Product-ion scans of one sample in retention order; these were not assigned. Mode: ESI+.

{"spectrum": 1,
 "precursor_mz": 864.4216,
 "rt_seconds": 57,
 "mz_values": [543.167, 522.239, 505.215, 466.172, 449.149, 432.245, 393.088, 360.181, 343.153, 163.074],
 "intensity_values": [48, 430, 130, 90, 1000, 55, 163, 200, 351, 262]}

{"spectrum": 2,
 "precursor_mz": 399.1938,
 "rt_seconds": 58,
 "mz_values": [399.194, 343.131, 338.970, 299.163, 287.068, 227.046, 175.015, 128.061, 119.085, 83.049],
 "intensity_values": [714, 1000, 40, 25, 218, 72, 37, 25, 95, 36]}

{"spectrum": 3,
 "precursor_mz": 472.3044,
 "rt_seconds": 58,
 "mz_values": [472.298, 470.469, 454.275, 328.197, 303.157, 153.089, 133.068, 102.129, 88.114, 88.078],
 "intensity_values": [1000, 55, 27, 46, 351, 94, 22, 58, 320, 36]}

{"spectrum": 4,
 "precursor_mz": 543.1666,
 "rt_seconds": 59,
 "mz_values": [543.170, 526.183, 525.319, 487.102, 470.122, 469.118, 414.060, 185.076, 184.073, 104.108],
 "intensity_values": [1000, 231, 110, 528, 167, 45, 22, 63, 338, 58]}

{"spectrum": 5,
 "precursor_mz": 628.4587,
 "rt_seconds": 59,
 "mz_values": [611.364, 611.159, 593.251, 537.191, 415.256, 355.066, 330.185, 313.145, 230.247, 197.194],
 "intensity_values": [98, 176, 183, 73, 81, 67, 115, 229, 1000, 105]}

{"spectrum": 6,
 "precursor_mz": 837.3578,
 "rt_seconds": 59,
 "mz_values": [837.362, 777.378, 543.177, 495.213, 453.167, 439.197, 438.204, 437.196, 423.157, 421.173],
 "intensity_values": [86, 60, 47, 1000, 930, 62, 50, 45, 531, 64]}

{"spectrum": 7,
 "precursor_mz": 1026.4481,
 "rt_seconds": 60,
 "mz_values": [1026.445, 1009.432, 1009.411, 897.310, 897.280, 522.269, 522.239, 505.214, 449.150, 393.082],
 "intensity_values": [253, 37, 51, 50, 198, 37, 332, 201, 1000, 130]}

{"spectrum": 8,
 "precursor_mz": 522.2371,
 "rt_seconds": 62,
 "mz_values": [522.238, 505.216, 466.173, 449.150, 393.087, 337.024, 260.992],
 "intensity_values": [156, 108, 23, 1000, 399, 106, 54]}

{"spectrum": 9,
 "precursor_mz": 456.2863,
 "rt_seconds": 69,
 "mz_values": [456.286, 439.348, 438.313, 417.163, 397.196, 156.138, 98.101, 88.113, 60.062, 59.062],
 "intensity_values": [1000, 16, 16, 24, 31, 143, 35, 55, 12, 80]}

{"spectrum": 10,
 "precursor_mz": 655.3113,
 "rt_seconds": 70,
 "mz_values": [599.258, 595.319, 595.292, 595.260, 595.141, 568.346, 568.317, 550.336, 543.196, 184.073],
 "intensity_values": [518, 215, 172, 129, 258, 1000, 126, 124, 411, 203]}

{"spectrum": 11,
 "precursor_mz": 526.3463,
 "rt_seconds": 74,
 "mz_values": [526.344, 508.280, 467.277, 385.274, 343.281, 337.276, 327.201, 287.260, 133.086, 104.108],
 "intensity_values": [1000, 22, 263, 93, 51, 92, 61, 27, 22, 27]}

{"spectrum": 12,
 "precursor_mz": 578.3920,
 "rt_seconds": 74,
 "mz_values": [578.387, 520.338, 502.326, 451.165, 184.073, 104.108],
 "intensity_values": [101, 1000, 55, 21, 238, 24]}

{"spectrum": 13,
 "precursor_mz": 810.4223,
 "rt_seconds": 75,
 "mz_values": [793.541, 558.289, 542.331, 483.234, 397.200, 291.226, 263.132, 247.208, 184.074, 177.114],
 "intensity_values": [234, 206, 94, 59, 1000, 69, 98, 153, 73, 63]}

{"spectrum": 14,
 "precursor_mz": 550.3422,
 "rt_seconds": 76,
 "mz_values": [550.346, 542.318, 533.291, 533.256, 491.273, 477.213, 393.089, 367.280, 119.085, 104.108],
 "intensity_values": [1000, 43, 34, 160, 313, 110, 43, 31, 78, 33]}

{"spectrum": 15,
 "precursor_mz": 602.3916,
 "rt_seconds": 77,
 "mz_values": [602.393, 544.340, 526.328, 184.074, 104.108],
 "intensity_values": [80, 1000, 61, 123, 35]}

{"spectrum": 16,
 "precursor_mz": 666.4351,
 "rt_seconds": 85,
 "mz_values": [666.433, 606.294, 552.325, 527.315, 520.342, 515.315, 502.341, 496.341, 184.073, 125.002],
 "intensity_values": [1000, 8, 11, 30, 178, 7, 11, 8, 234, 7]}

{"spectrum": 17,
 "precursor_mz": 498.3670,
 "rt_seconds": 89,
 "mz_values": [480.336, 186.079, 185.078, 184.075, 125.001, 86.098],
 "intensity_values": [117, 367, 448, 1000, 43, 29]}

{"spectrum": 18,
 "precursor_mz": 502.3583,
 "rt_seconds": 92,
 "mz_values": [485.346, 443.274, 399.248, 359.207, 319.280, 313.272, 291.231, 247.206, 133.085, 104.107],
 "intensity_values": [454, 1000, 97, 149, 77, 223, 67, 46, 53, 69]}

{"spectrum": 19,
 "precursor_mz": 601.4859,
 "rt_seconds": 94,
 "mz_values": [584.443, 416.257, 415.255, 372.233, 221.140, 178.116, 177.113, 134.089, 133.085, 89.061],
 "intensity_values": [191, 1000, 626, 46, 45, 41, 139, 68, 314, 153]}

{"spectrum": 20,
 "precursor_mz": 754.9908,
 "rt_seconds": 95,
 "mz_values": [754.994, 518.323, 507.316, 496.340, 478.329, 462.281, 459.249, 445.128, 184.074, 104.108],
 "intensity_values": [878, 1000, 33, 808, 94, 24, 207, 27, 88, 89]}

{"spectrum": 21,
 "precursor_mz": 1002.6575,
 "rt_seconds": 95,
 "mz_values": [1002.661, 992.673, 991.671, 754.994, 599.449, 518.321, 510.353, 496.340, 478.332, 184.073],
 "intensity_values": [1000, 12, 234, 9, 8, 28, 10, 85, 20, 9]}

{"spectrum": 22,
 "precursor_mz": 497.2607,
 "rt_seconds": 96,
 "mz_values": [495.753, 479.333, 420.258, 314.278, 185.077, 184.073, 125.000, 105.111, 104.108, 86.098],
 "intensity_values": [91, 823, 59, 136, 545, 1000, 116, 131, 316, 71]}

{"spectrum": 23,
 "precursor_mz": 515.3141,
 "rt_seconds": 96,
 "mz_values": [515.314, 485.775, 478.327, 478.260, 431.185, 419.260, 419.189, 313.276, 162.947, 104.108],
 "intensity_values": [1000, 66, 192, 35, 41, 18, 23, 43, 24, 85]}

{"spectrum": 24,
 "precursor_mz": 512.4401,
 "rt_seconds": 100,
 "mz_values": [495.389, 327.202, 283.174, 239.148, 221.138, 177.112, 133.086, 89.061],
 "intensity_values": [241, 1000, 43, 32, 36, 131, 260, 129]}

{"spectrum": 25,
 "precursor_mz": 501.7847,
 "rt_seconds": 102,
 "mz_values": [466.371, 443.282, 443.257, 442.277, 398.261, 313.287, 187.076, 184.069, 104.107],
 "intensity_values": [478, 1000, 289, 977, 126, 56, 303, 86, 97]}

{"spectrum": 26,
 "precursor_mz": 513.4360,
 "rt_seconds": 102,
 "mz_values": [496.394, 328.206, 327.201, 283.177, 221.139, 178.115, 177.113, 134.090, 133.086, 89.061],
 "intensity_values": [403, 1000, 885, 40, 42, 61, 147, 98, 347, 204]}

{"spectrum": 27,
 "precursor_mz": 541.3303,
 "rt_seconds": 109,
 "mz_values": [541.330, 511.792, 504.345, 504.279, 475.210, 457.200, 445.266, 339.288, 321.212, 104.107],
 "intensity_values": [1000, 50, 130, 28, 16, 43, 13, 28, 29, 90]}

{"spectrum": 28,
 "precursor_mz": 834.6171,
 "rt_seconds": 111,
 "mz_values": [834.613, 635.383, 554.381, 542.326, 530.370, 529.396, 529.367, 528.357, 522.362, 133.087],
 "intensity_values": [1000, 109, 23, 18, 144, 29, 161, 73, 55, 24]}

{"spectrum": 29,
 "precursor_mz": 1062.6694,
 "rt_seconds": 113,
 "mz_values": [1062.679, 958.611, 942.634, 942.599, 782.548, 545.333, 544.337, 522.352, 510.359, 502.325],
 "intensity_values": [1000, 33, 62, 36, 87, 39, 49, 147, 33, 40]}

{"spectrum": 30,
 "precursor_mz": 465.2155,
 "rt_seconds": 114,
 "mz_values": [465.217, 331.143, 281.109, 259.014, 237.163, 235.148, 225.068, 220.126, 197.071, 119.089],
 "intensity_values": [208, 616, 138, 76, 306, 1000, 101, 389, 122, 92]}

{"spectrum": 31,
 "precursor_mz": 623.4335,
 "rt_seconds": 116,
 "mz_values": [563.266, 522.351, 510.351, 492.353, 343.195, 185.076, 184.073, 104.110],
 "intensity_values": [23, 203, 28, 27, 1000, 85, 368, 31]}

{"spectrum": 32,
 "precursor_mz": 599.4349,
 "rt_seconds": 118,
 "mz_values": [599.433, 529.334, 526.291, 512.361, 511.355, 470.228, 364.189, 337.204, 319.195, 219.174],
 "intensity_values": [774, 43, 142, 80, 28, 80, 47, 223, 1000, 60]}

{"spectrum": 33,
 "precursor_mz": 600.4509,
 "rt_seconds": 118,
 "mz_values": [544.344, 527.294, 511.363, 471.229, 415.246, 365.195, 338.218, 338.199, 320.197, 319.193],
 "intensity_values": [216, 351, 118, 139, 243, 148, 98, 135, 1000, 929]}

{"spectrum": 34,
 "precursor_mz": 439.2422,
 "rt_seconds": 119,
 "mz_values": [439.247, 421.294, 379.217, 337.204, 319.195, 285.297, 267.288, 263.135],
 "intensity_values": [67, 50, 173, 178, 1000, 22, 55, 27]}

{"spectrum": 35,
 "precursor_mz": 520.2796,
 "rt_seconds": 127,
 "mz_values": [520.279, 503.254, 502.332, 461.257, 447.198, 433.152, 313.121, 283.112, 184.072, 104.108],
 "intensity_values": [134, 1000, 36, 37, 338, 83, 191, 42, 136, 32]}

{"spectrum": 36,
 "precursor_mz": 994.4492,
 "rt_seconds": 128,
 "mz_values": [994.451, 977.424, 921.363, 865.301, 506.243, 489.216, 433.154, 377.091, 335.177],
 "intensity_values": [358, 292, 138, 221, 221, 542, 1000, 129, 26]}

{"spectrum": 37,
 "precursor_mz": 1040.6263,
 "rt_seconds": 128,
 "mz_values": [1040.632, 534.288, 533.282, 532.277, 510.357, 509.379, 508.377, 492.349],
 "intensity_values": [244, 32, 34, 23, 1000, 224, 185, 26]}

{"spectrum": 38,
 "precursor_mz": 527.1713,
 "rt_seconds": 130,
 "mz_values": [527.172, 510.404, 510.187, 471.107, 454.129, 328.206, 327.196, 186.078, 185.075, 184.073],
 "intensity_values": [919, 77, 1000, 270, 192, 109, 95, 291, 206, 447]}

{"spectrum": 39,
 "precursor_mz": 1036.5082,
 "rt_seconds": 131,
 "mz_values": [1036.512, 548.301, 547.271, 531.275, 411.181, 397.202, 307.118, 119.085],
 "intensity_values": [244, 452, 29, 1000, 37, 59, 22, 37]}

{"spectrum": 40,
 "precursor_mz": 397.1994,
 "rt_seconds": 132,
 "mz_values": [397.198, 380.329, 380.216, 314.211, 296.197, 295.193, 197.130, 150.023, 149.027, 119.085],
 "intensity_values": [1000, 145, 87, 261, 269, 113, 96, 153, 160, 823]}

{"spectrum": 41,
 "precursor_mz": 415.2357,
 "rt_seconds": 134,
 "mz_values": [373.228, 355.217, 331.218, 313.206, 295.195, 119.087],
 "intensity_values": [71, 229, 39, 355, 1000, 20]}

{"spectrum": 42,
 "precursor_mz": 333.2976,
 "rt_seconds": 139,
 "mz_values": [297.246, 282.167, 186.117, 183.117, 162.943, 151.098, 150.064, 149.022, 112.994, 89.063],
 "intensity_values": [68, 595, 89, 107, 75, 1000, 72, 216, 63, 207]}

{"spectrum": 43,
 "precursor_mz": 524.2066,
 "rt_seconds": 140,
 "mz_values": [522.694, 506.361, 447.288, 341.306, 258.111, 184.074, 166.063, 125.000, 104.108, 86.098],
 "intensity_values": [137, 1000, 84, 201, 98, 819, 52, 117, 247, 70]}

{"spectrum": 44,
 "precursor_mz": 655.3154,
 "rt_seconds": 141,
 "mz_values": [655.319, 637.304, 581.254, 524.370, 449.152, 431.143, 403.188, 385.179, 371.196, 285.124],
 "intensity_values": [1000, 492, 67, 152, 100, 122, 54, 121, 70, 86]}

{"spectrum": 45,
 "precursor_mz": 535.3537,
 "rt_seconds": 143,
 "mz_values": [535.357, 526.347, 524.370, 508.327, 506.364, 490.314, 487.279, 341.306, 184.072, 104.107],
 "intensity_values": [1000, 53, 778, 40, 218, 58, 311, 48, 146, 125]}

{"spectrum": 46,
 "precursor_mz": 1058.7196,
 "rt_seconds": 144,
 "mz_values": [1058.720, 1048.739, 1047.735, 546.352, 538.385, 525.375, 524.369, 506.360, 487.277],
 "intensity_values": [1000, 34, 448, 56, 9, 11, 103, 10, 10]}

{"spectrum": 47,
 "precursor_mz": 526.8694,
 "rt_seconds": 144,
 "mz_values": [524.694, 508.367, 343.312, 186.078, 185.077, 184.073, 125.000, 105.111, 104.108, 86.098],
 "intensity_values": [55, 658, 62, 316, 449, 1000, 106, 83, 259, 76]}

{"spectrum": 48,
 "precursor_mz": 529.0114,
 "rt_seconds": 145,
 "mz_values": [526.372, 524.363, 508.355, 506.364, 470.293, 343.304, 186.095, 186.079, 185.077, 184.073],
 "intensity_values": [887, 281, 208, 277, 1000, 228, 210, 231, 335, 265]}

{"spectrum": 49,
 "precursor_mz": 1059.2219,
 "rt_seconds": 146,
 "mz_values": [1059.219, 1049.746, 1048.734, 1047.732, 547.354, 546.353, 526.373, 525.372, 524.369, 487.280],
 "intensity_values": [1000, 26, 197, 218, 13, 42, 11, 31, 92, 10]}

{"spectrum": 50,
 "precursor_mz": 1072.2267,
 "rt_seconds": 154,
 "mz_values": [1072.230, 931.493, 931.466, 930.990, 930.964, 638.322, 637.305, 621.313, 546.347, 436.340],
 "intensity_values": [1000, 72, 95, 83, 270, 55, 190, 96, 56, 95]}

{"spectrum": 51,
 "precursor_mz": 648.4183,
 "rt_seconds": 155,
 "mz_values": [648.422, 643.312, 637.323, 637.299, 588.333, 581.244, 525.176, 469.117, 393.082, 184.074],
 "intensity_values": [1000, 16, 15, 27, 28, 75, 20, 22, 20, 222]}

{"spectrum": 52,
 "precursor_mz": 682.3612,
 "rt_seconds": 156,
 "mz_values": [682.365, 637.303, 629.475, 622.339, 581.242, 525.181, 469.119, 393.088, 337.027, 184.073],
 "intensity_values": [1000, 223, 7, 128, 179, 81, 27, 37, 25, 14]}

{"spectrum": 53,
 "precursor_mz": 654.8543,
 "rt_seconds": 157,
 "mz_values": [638.309, 637.304, 635.261, 582.247, 581.242, 526.184, 525.180, 469.118, 393.087, 337.024],
 "intensity_values": [663, 1000, 22, 261, 875, 62, 312, 70, 117, 115]}

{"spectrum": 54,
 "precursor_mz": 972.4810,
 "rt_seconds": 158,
 "mz_values": [972.480, 655.335, 654.330, 638.312, 637.303, 581.242, 525.180],
 "intensity_values": [185, 26, 383, 94, 1000, 199, 37]}

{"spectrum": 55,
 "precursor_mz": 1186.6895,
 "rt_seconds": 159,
 "mz_values": [637.305, 581.241, 550.385, 550.306, 549.304, 548.298, 533.278, 532.276, 531.271, 398.201],
 "intensity_values": [106, 51, 685, 64, 131, 65, 619, 1000, 657, 48]}

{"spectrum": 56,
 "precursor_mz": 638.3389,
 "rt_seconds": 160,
 "mz_values": [621.308, 582.245, 581.241, 526.183, 525.180, 470.120, 394.090, 393.085, 338.027, 337.024],
 "intensity_values": [54, 1000, 181, 301, 111, 48, 61, 69, 42, 80]}

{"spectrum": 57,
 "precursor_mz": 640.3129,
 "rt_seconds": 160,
 "mz_values": [640.310, 623.319, 584.251, 583.249, 582.241, 528.188, 527.189, 526.187, 396.097, 395.090],
 "intensity_values": [1000, 33, 376, 100, 32, 96, 48, 37, 18, 26]}

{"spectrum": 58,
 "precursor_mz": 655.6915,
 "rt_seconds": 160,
 "mz_values": [639.961, 639.324, 638.306, 637.304, 582.243, 581.241, 526.181, 525.179, 393.086, 337.023],
 "intensity_values": [63, 87, 1000, 117, 516, 214, 177, 98, 60, 59]}

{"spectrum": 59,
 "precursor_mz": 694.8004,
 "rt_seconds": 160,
 "mz_values": [694.801, 686.289, 656.283, 638.311, 637.306, 582.246, 581.242, 526.182, 525.187, 393.089],
 "intensity_values": [848, 469, 240, 396, 1000, 524, 748, 363, 315, 172]}

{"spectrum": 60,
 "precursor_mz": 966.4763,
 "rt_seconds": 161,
 "mz_values": [966.474, 659.273, 655.359, 654.333, 643.309, 639.315, 637.303, 581.239, 330.267, 313.141],
 "intensity_values": [398, 54, 46, 353, 41, 53, 1000, 96, 134, 74]}

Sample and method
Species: Rattus norvegicus
Study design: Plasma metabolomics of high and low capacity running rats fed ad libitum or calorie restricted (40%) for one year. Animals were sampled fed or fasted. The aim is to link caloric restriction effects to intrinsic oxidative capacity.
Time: 52 weeks of diet
Feeding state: Fast
Material: plasma
Method: reversed phase LC-QTOF
Treatment: caloric restriction 40%
Genotype: high capacity runner
Title: Metabolomics Workbench ST000758 - GNPS - Effects of caloric restriction in HCR/LCR rats
